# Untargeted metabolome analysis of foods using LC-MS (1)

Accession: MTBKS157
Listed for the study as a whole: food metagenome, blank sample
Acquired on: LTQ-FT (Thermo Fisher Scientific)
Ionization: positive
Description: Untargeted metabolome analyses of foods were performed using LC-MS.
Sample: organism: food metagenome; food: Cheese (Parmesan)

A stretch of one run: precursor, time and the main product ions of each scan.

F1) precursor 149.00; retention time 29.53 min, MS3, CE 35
strong (>30%): 130.9222

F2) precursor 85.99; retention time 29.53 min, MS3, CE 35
strong (>30%): 69.0164

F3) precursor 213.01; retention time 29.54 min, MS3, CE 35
strong (>30%): 185.1302

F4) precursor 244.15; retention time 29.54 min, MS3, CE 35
strong (>30%): 227.1080 147.0513
medium (5-30%): 129.9352 101.1598
weak (<5%): 98.9670 226.1093

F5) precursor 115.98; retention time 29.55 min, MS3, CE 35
strong (>30%): 69.8842
weak (<5%): 70.6629 74.6498

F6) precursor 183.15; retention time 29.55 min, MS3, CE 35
strong (>30%): 69.9364 86.0159
medium (5-30%): 113.9103

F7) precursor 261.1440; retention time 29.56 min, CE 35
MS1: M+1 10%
strong (>30%): 243.0778
medium (5-30%): 128.9925
weak (<5%): 147.0014

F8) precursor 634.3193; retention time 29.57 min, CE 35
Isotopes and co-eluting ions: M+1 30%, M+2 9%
strong (>30%): 485.4776 406.4086 519.4510
medium (5-30%): 617.4599 467.3959 616.4667 278.0818 357.2839 468.3937 599.5466 260.2741 339.2263
weak (<5%): 389.3329 261.1016 449.2712 370.2712 244.0461 212.9229 502.7377 598.1407

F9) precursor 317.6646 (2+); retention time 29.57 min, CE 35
strong (>30%): 406.2602 229.0317 308.9520
medium (5-30%): 201.1740 294.7505 485.3270 149.8931
weak (<5%): 389.2253 270.6303 407.3216

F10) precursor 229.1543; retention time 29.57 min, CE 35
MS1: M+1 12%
strong (>30%): 115.9541 183.0396 69.8813
medium (5-30%): 211.1142
weak (<5%): 85.9389 132.0239

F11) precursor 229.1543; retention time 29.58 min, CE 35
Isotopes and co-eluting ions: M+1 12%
strong (>30%): 85.9354 185.0097
medium (5-30%): 213.0892
weak (<5%): 118.0514

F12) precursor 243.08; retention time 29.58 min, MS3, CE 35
strong (>30%): 197.0709 225.0466
medium (5-30%): 132.0648 128.9429
